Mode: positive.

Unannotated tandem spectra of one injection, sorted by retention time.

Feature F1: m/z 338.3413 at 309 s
338.343 100
245.114 66
321.304 65
236.952 37
214.928 25
275.266 25
302.261 25
199.934 24
274.218 24
200.989 23
212.192 23
215.912 23
288.881 23
226.913 22
259.013 22
305.139 22
268.908 20
248.872 20
252.997 20
208.958 19
299.920 19
194.941 18

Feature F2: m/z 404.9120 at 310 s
200.949 100
226.949 35
339.026 21
218.861 20
403.256 19
263.922 19
225.058 16
349.060 16
307.025 15
300.907 14
271.021 14
379.018 14
240.988 14
351.214 14
272.932 13
330.879 13
345.981 13
390.942 13
200.107 12
267.928 12
275.897 12
288.874 12

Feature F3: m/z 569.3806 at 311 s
226.953 100
569.379 69
371.226 32
362.924 29
200.949 14
300.897 13
288.915 12
226.988 12
295.940 11
243.946 11
203.085 11
531.021 11
471.802 10
476.871 10
372.231 9
232.905 9
294.936 9
340.927 9
363.937 9
364.968 9
463.803 9
317.098 9

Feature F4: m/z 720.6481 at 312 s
226.952 100
720.650 95
200.952 16
198.958 11
220.943 11
362.929 11
216.923 11
283.902 8
256.964 8
430.914 8
246.939 8
475.783 8
498.822 8
288.923 7
424.889 7
578.860 7
206.899 6
672.862 6
301.202 6
342.799 6
426.120 6
717.988 6

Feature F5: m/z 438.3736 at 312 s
239.150 100
300.892 30
226.954 23
239.171 23
301.210 22
300.903 15
371.164 14
232.904 13
244.951 13
242.985 13
274.907 12
226.975 12
436.121 12
240.164 11
304.907 11
296.978 10
421.358 10
350.882 9
421.098 9
309.955 8
198.950 8
253.928 8

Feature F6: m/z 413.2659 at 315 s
413.267 100
411.358 28
301.136 27
411.085 24
201.090 23
301.148 23
317.944 17
218.948 16
288.920 16
243.968 16
274.952 15
286.926 15
236.925 14
379.221 14
218.966 13
268.033 13
271.203 13
279.893 13
314.937 13
345.076 13
346.967 13
356.915 13

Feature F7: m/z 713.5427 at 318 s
303.231 100
433.308 51
226.952 40
713.543 26
304.231 20
303.257 13
362.931 11
216.916 9
434.309 7
226.977 7
304.250 7
200.954 6
379.334 5
483.904 5
326.916 5
451.316 5
379.352 5
444.931 5
272.961 5
312.034 5
376.899 5
246.945 4

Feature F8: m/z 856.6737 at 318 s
856.682 100
226.950 41
288.924 12
242.925 8
436.839 7
362.921 6
198.956 5
284.954 5
312.978 5
683.857 5
612.875 4
854.726 4
612.857 4
434.800 4
603.127 4
724.997 4
805.296 4
805.812 4
460.754 4
482.871 4
849.040 4
226.992 3

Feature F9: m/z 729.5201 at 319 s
226.953 100
729.524 80
449.283 51
362.925 48
225.052 39
451.323 32
452.322 28
220.935 23
584.962 19
324.954 19
320.996 18
198.970 17
387.919 15
608.924 15
227.004 15
378.902 14
394.319 14
225.065 14
430.381 14
450.306 14
330.839 14
362.942 13

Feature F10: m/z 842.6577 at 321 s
226.951 100
842.651 91
437.196 23
288.920 21
362.926 20
840.640 16
242.925 14
315.191 14
768.517 13
244.947 13
424.896 13
440.854 11
635.609 11
440.873 11
398.805 11
729.511 11
320.939 10
355.072 10
500.885 10
783.789 10
234.902 10
363.913 10

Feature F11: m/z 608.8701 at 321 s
226.949 100
336.924 76
404.916 54
200.952 36
288.918 27
256.963 27
226.962 19
472.902 19
474.993 16
352.895 16
265.986 14
198.952 13
216.939 13
410.859 13
418.980 13
317.934 13
404.943 12
473.909 12
404.865 12
225.056 11
408.899 11
308.276 11

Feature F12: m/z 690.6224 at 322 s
226.951 100
408.321 38
200.951 24
216.923 22
226.983 21
688.562 16
556.874 14
485.006 12
603.843 12
372.933 11
688.602 11
300.891 11
420.884 10
506.819 10
402.936 10
431.918 10
446.872 10
223.042 9
250.993 9
430.916 9
387.984 9
418.948 9

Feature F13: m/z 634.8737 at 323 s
226.947 100
362.923 77
430.911 67
438.894 21
430.863 19
278.897 19
306.897 18
451.941 17
303.905 16
585.878 16
200.952 15
294.871 15
520.839 15
330.904 14
372.937 14
360.892 13
489.487 13
560.867 13
468.505 13
316.869 13
376.888 13
248.921 11

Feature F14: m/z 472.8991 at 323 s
200.949 100
226.952 89
294.915 49
270.981 27
198.955 22
336.955 22
294.940 20
350.903 20
238.847 16
338.926 15
282.926 14
232.878 14
426.799 14
336.935 13
244.997 13
312.326 13
391.962 13
251.864 12
195.132 11
353.004 11
425.115 11
230.232 11

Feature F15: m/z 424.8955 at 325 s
245.117 100
239.150 72
288.927 70
220.936 67
357.149 28
240.147 20
331.936 18
289.964 17
391.347 13
219.091 13
203.091 12
229.218 12
216.196 12
241.174 11
323.872 11
262.982 10
302.945 10
200.952 10
216.919 10
355.898 10
237.060 10
310.913 10

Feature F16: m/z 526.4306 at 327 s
327.199 100
226.953 80
288.925 23
389.870 19
198.956 18
328.199 17
225.051 17
469.345 15
410.888 14
363.116 11
304.958 11
362.927 11
364.860 11
226.973 11
270.951 11
411.872 11
432.852 11
459.083 11
485.808 11
227.964 10
324.997 10
388.868 10

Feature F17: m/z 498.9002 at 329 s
226.951 100
226.972 14
294.938 12
283.174 12
361.035 8
274.940 8
362.874 8
226.999 7
362.935 7
200.955 6
294.870 5
324.936 5
226.888 5
228.949 5
362.921 5
229.091 5
374.821 5
469.785 5
198.965 5
212.888 5
315.880 5
486.811 5

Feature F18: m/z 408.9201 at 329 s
195.121 100
272.948 97
195.108 28
216.915 22
226.962 22
293.890 22
204.952 17
270.958 17
226.148 16
250.188 16
373.314 15
195.142 15
226.943 14
243.961 14
237.126 14
290.985 14
311.037 14
380.020 14
196.136 13
312.037 13
338.882 13
340.954 13

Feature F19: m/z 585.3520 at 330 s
226.953 100
585.357 59
382.924 38
198.945 30
226.966 29
438.908 28
312.913 25
245.117 24
200.946 24
243.939 24
311.940 23
294.939 23
226.997 22
371.226 22
468.973 21
198.954 21
200.959 21
398.902 20
401.029 20
408.946 20
353.031 19
216.925 19

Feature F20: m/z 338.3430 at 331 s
204.957 100
305.131 55
305.152 47
245.121 40
338.346 40
277.883 31
272.950 27
285.191 26
217.119 25
225.065 25
240.228 24
267.923 24
217.880 24
271.069 24
322.317 23
225.093 22
238.878 22
251.133 22
305.283 22
198.957 21
236.876 21
263.998 21

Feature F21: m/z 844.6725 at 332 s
226.955 100
842.653 73
842.673 56
430.921 32
362.921 26
465.284 20
362.949 19
312.927 18
420.884 17
842.714 17
200.954 16
225.053 15
256.989 15
552.758 14
226.936 14
226.972 14
450.832 13
312.939 12
331.995 12
544.836 12
625.889 12
316.228 11

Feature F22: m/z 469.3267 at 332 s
469.330 100
283.171 64
283.184 57
226.949 31
262.921 31
239.147 22
451.364 22
200.950 20
200.960 18
435.343 18
288.919 17
220.935 16
246.117 15
196.082 14
316.130 14
442.015 14
339.254 13
334.912 13
402.911 13
317.779 12
273.907 12
401.972 11

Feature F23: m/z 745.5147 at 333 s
226.954 100
200.951 54
745.512 49
242.930 31
368.903 27
404.919 23
274.935 22
362.935 22
225.052 21
226.973 21
284.957 20
586.869 20
346.896 20
399.925 19
312.985 17
589.390 16
450.905 15
271.036 15
678.125 14
494.924 14
231.085 14
354.902 14

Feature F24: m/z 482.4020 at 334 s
283.177 100
283.219 25
286.936 17
278.892 16
288.918 15
254.891 14
402.934 14
195.123 13
304.976 13
338.804 13
226.936 13
465.378 12
331.914 12
387.986 10
467.866 10
366.947 10
216.957 9
422.988 9
228.896 8
311.231 8
239.141 8
264.894 8

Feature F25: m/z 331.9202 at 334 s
194.935 100
269.242 29
228.146 25
285.206 24
330.139 23
204.917 23
252.897 23
266.981 23
330.339 23
196.975 22
236.883 22
253.882 22
256.165 21
201.865 20
210.183 20
218.122 19
267.159 19
218.930 18
267.197 18
262.925 17
272.904 17
291.970 17

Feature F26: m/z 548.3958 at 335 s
305.139 100
306.141 21
323.151 20
226.954 19
211.021 9
198.952 7
479.240 7
288.918 6
304.899 6
305.192 6
437.942 5
298.348 5
244.942 5
242.922 5
376.928 5
490.905 5
274.939 4
324.155 4
272.940 4
435.052 4
323.168 4
454.889 4

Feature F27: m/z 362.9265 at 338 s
226.949 100
226.965 41
292.924 27
316.272 19
262.907 19
301.277 19
241.129 18
360.254 18
217.122 17
264.060 17
315.905 17
322.947 17
266.889 17
296.155 17
245.119 16
332.298 15
203.052 15
276.869 15
306.009 15
258.855 14
272.894 14
294.881 14

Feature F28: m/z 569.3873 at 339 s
226.951 100
569.384 75
362.928 43
371.229 39
270.974 22
430.912 21
456.909 19
371.250 18
376.921 17
308.937 15
300.897 14
456.904 14
554.435 13
395.862 13
295.946 12
430.936 12
288.925 12
461.983 11
446.891 11
314.867 10
294.938 10
352.937 9

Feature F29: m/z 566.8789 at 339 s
226.951 100
362.926 43
362.931 36
430.917 16
225.057 11
294.939 9
430.969 9
288.925 8
302.892 7
464.968 6
430.835 6
382.858 6
451.861 6
424.899 6
308.938 5
226.981 5
328.913 5
390.937 5
216.920 5
455.919 5
387.989 5
355.029 4

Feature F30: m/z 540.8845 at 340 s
226.952 100
200.954 95
336.928 70
327.199 63
404.934 18
198.959 16
405.941 16
270.987 16
288.919 14
361.028 14
268.943 14
304.961 14
327.025 13
346.882 13
362.914 13
479.939 12
284.995 12
423.969 12
426.916 12
328.200 11
337.931 11
353.896 11

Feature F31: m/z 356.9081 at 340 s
220.936 100
288.922 82
321.320 29
355.166 25
220.953 22
257.922 17
339.348 17
199.119 16
238.171 16
288.905 16
296.178 16
210.938 16
232.983 16
240.233 16
257.873 15
288.263 15
297.114 15
225.042 15
289.923 15
221.080 14
260.992 14
327.929 14

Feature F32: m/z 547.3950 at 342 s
305.139 100
323.148 23
226.951 17
305.161 12
489.813 8
306.141 7
324.150 5
307.144 5
479.240 5
218.914 5
274.932 5
226.970 4

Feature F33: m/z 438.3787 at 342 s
239.151 100
226.956 23
232.916 19
301.211 19
300.900 18
324.831 17
244.947 16
436.245 15
240.151 14
242.927 14
239.175 14
218.919 12
422.366 11
254.899 10
367.854 10
196.024 9
225.047 9
336.362 9
288.902 9
373.930 9
234.903 9
276.958 8

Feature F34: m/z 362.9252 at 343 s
226.958 100
294.884 48
361.175 34
227.058 32
295.952 32
226.978 26
285.000 25
226.941 24
203.063 24
295.136 24
302.162 24
248.969 22
354.222 22
219.894 21
223.877 21
225.056 21
226.056 21
212.094 21
203.083 20
236.873 20
282.902 20
292.923 20

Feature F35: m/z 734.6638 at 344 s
734.665 100
226.954 21
198.956 4
242.954 4
435.323 4
256.964 3
226.972 3
392.891 3
512.826 3
226.995 3
340.971 3
664.817 3
288.927 2
272.940 2
364.936 2
469.339 2
246.943 2
504.834 2
200.949 2
322.254 2
472.894 2
598.717 2

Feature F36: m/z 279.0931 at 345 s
279.094 100
201.046 17
219.059 12
205.011 5
196.932 5
194.990 5
220.058 4
219.048 4
203.077 4
203.069 3
220.082 3
219.140 2
197.005 2
246.055 2
247.101 2
249.189 2
199.037 2
214.222 2
219.025 2
219.172 2
202.048 2
250.176 2

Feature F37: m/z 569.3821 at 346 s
569.380 100
226.953 86
362.923 22
430.920 18
371.276 18
226.980 17
308.941 17
371.224 15
294.960 15
254.890 14
376.913 14
242.929 13
221.140 13
232.982 13
430.905 13
498.840 12
200.954 11
431.906 11
372.233 11
237.003 10
444.909 10
225.079 9

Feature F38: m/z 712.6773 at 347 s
712.684 100
226.950 64
310.311 44
328.322 40
293.293 29
694.681 25
292.304 23
293.281 20
311.316 14
695.666 12
695.694 10
226.965 10
246.946 8
288.921 7
385.387 7
676.659 7
272.949 7
280.302 6
498.899 6
456.835 6
294.291 6
328.999 5

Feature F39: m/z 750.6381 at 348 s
750.640 100
226.952 93
256.959 14
362.923 12
636.839 11
288.926 11
411.950 11
492.875 10
526.948 10
198.961 9
410.853 9
243.940 8
569.392 8
378.906 8
637.935 8
342.909 7
216.927 7
615.209 7
294.942 7
614.917 6
676.492 6
226.996 6

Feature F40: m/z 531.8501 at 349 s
226.951 100
330.906 59
198.955 57
283.268 54
465.228 39
489.809 39
242.921 38
331.930 29
353.028 28
290.869 27
326.903 26
529.188 26
329.197 26
406.890 26
471.788 26
476.925 24
480.816 22
339.277 22
398.829 21
401.978 21
451.170 21
311.185 20

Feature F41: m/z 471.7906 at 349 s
200.950 100
469.330 64
413.267 53
336.920 29
270.969 24
428.791 23
288.933 21
295.920 18
453.729 18
222.880 17
291.936 16
211.210 16
266.901 15
374.001 15
285.217 15
198.987 14
271.899 14
392.911 14
237.182 13
282.926 13
211.221 12
312.962 12

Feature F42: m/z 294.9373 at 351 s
226.948 100
225.053 52
203.071 35
227.051 35
253.214 33
226.102 28
208.953 26
236.911 24
293.156 23
235.164 22
226.902 19
196.941 18
244.078 18
266.152 18
277.177 18
213.016 17
264.197 17
235.077 16
208.173 16
211.987 14
226.786 12
200.829 10

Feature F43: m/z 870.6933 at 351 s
870.696 100
226.950 40
734.659 11
362.928 10
734.681 7
226.966 7
735.675 7
198.955 6
430.916 6
200.952 6
734.701 5
868.119 4
242.912 4
294.947 4
431.816 4
216.925 4
735.704 3
410.829 3
439.232 3
310.913 3
514.859 3
764.317 3

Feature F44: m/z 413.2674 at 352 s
413.268 100
226.956 42
220.937 38
345.081 32
411.236 25
301.162 24
247.970 22
207.019 19
227.125 19
269.939 19
274.949 19
382.926 19
395.376 19
336.915 18
354.916 18
336.202 18
382.956 18
395.322 18
200.950 17
355.970 17
362.005 17
218.873 17

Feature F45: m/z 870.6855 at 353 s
226.951 100
734.678 21
362.921 14
608.466 13
242.929 12
256.959 11
362.934 10
226.985 8
362.905 8
420.882 8
693.913 8
216.924 8
398.822 8
425.395 7
520.339 7
735.654 7
536.856 6
328.919 6
461.234 6
646.913 6
853.052 6
428.889 6

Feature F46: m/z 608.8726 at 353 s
226.955 100
200.956 62
404.920 56
472.905 46
362.906 40
226.940 39
362.933 33
198.958 29
336.929 26
516.937 24
200.942 21
290.869 21
270.982 20
336.918 19
309.276 18
406.949 18
430.913 18
224.923 17
294.914 17
362.951 17
397.882 16
420.967 16

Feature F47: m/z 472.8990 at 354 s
200.952 100
226.950 35
336.930 20
471.346 11
275.892 11
198.957 10
244.873 9
470.319 9
289.066 8
294.927 8
284.153 8
399.851 8
244.947 8
201.083 7
251.861 7
454.907 7
288.962 7
319.115 7
348.906 7
388.989 7
397.855 7
238.897 7

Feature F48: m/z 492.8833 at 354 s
288.918 100
466.002 23
300.894 22
360.923 22
296.956 21
358.935 21
372.942 20
217.082 20
375.865 20
390.938 20
468.775 19
354.928 18
312.207 17
419.350 17
346.822 17
280.915 16
288.959 15
220.928 14
228.031 14
356.947 13
444.971 13
460.836 13

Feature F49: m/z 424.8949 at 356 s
288.923 100
245.121 55
220.937 32
239.152 28
245.137 19
220.950 14
226.950 14
246.127 9
203.069 8
288.967 8
357.922 8
312.862 7
246.103 7
210.148 6
389.146 6
204.068 6
209.084 6
280.203 6
289.027 6
333.885 6
220.904 5
265.957 5

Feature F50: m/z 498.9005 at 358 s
226.951 100
362.924 15
283.176 10
497.399 10
284.177 9
294.936 7
430.832 7
225.053 7
361.038 7
266.896 6
362.867 6
225.068 6
226.981 6
232.906 5
288.920 5
225.877 5
325.923 5
306.953 5
254.890 5
268.961 4

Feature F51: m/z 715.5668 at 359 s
435.322 100
226.951 67
715.567 55
436.325 23
216.924 15
256.957 15
198.956 14
436.348 13
303.233 8
283.259 8
294.944 8
579.824 8
364.933 7
242.926 7
430.913 7
441.886 7
361.032 7
402.903 7
362.922 7
334.915 7
246.948 6
232.920 6

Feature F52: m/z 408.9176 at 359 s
195.127 100
272.951 66
226.953 41
296.977 37
204.954 34
379.022 34
273.946 33
376.948 27
339.035 26
274.936 24
343.228 20
248.930 19
274.949 19
307.025 19
214.932 19
217.113 17
225.049 17
272.970 17
281.886 17
329.897 17
339.923 17
196.130 17

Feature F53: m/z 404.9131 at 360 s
200.955 100
195.126 49
195.119 37
226.943 33
403.209 31
220.943 25
230.918 23
210.141 22
320.942 21
284.932 21
285.008 21
287.185 21
329.011 21
302.993 20
403.284 20
245.151 19
273.086 19
359.337 19
204.959 19
213.114 19
254.873 19
307.953 19

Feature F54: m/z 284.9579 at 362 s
225.054 100
251.208 100
217.065 94
239.145 85
216.932 82
226.948 76
223.092 74
245.115 74
250.212 74
269.182 74
233.117 71
217.921 68
241.949 68
248.204 65
244.949 62
258.195 62
283.214 62
228.954 59
253.112 59
283.258 59
235.164 56
210.023 53

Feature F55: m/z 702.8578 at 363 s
226.951 100
430.916 78
566.883 58
198.962 42
216.935 29
498.899 29
362.926 27
226.966 26
220.932 23
566.818 23
225.057 22
449.284 17
484.024 15
498.855 15
498.831 15
345.897 14
425.904 14
288.917 14
311.285 14
320.237 14
438.366 14
357.016 13

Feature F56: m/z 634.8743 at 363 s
226.951 100
362.924 46
198.956 19
294.937 15
242.925 14
430.912 14
430.933 13
313.921 11
372.897 10
363.930 10
380.886 9
612.966 9
295.944 9
366.910 8
328.827 8
601.537 8
294.919 8
225.054 8
504.853 8
359.885 7
414.865 7
258.949 7

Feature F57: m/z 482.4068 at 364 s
283.175 100
225.053 24
346.886 22
284.181 20
430.911 18
278.902 17
300.911 16
346.929 15
226.948 15
288.923 14
278.956 13
277.051 13
412.885 13
280.093 12
308.894 12
198.956 11
479.409 10
465.368 9
254.070 9
285.183 9
293.282 9
388.005 9

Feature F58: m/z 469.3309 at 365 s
283.170 100
226.950 72
469.324 60
288.921 53
284.870 30
255.236 29
239.145 27
219.177 26
200.952 26
227.955 25
262.940 23
245.117 22
353.920 21
353.899 20
288.939 18
209.910 17
408.874 17
239.160 17
277.176 17
410.983 17
261.242 16
333.868 16

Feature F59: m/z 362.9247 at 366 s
226.950 100
225.051 36
218.868 23
226.890 16
248.998 14
295.954 14
198.907 12
208.880 12
212.964 12
264.907 12
277.175 12
336.980 12
360.327 12
360.373 12
227.943 12
230.936 12
233.004 11
332.304 11
255.098 11
274.911 11
280.872 11
323.960 11

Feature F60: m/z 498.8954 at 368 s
226.952 100
362.923 15
283.175 15
225.053 10
430.840 8
361.035 6
195.122 5
294.940 5
431.072 5
362.866 5
227.951 5
298.957 5
355.901 5

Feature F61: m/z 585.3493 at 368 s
226.951 100
200.950 47
362.926 27
225.056 25
350.904 21
382.922 21
515.973 17
326.843 17
583.357 16
254.972 15
270.975 15
526.876 13
225.074 12
412.892 12
435.934 12
227.052 12
519.162 12
422.864 11
465.221 11
450.916 11
515.009 11
201.111 11

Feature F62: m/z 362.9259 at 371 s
226.954 100
225.055 30
225.045 28
266.895 27
224.943 20
336.923 16
216.137 12
320.150 12
234.931 12
227.058 11
297.048 11
291.021 11
293.868 11
361.167 11
233.039 10
269.921 10
226.047 10
232.162 10
283.969 10
244.897 10
268.881 10
293.065 10

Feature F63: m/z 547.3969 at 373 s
305.137 100
323.149 35
226.951 30
306.144 30
226.973 10
211.032 9
305.175 8
414.867 8
408.918 7
274.938 7
442.914 6
324.156 6
198.954 6
346.955 6
502.915 5
298.348 5
529.379 5
471.799 5
198.964 5
270.955 5
325.004 5
499.031 5
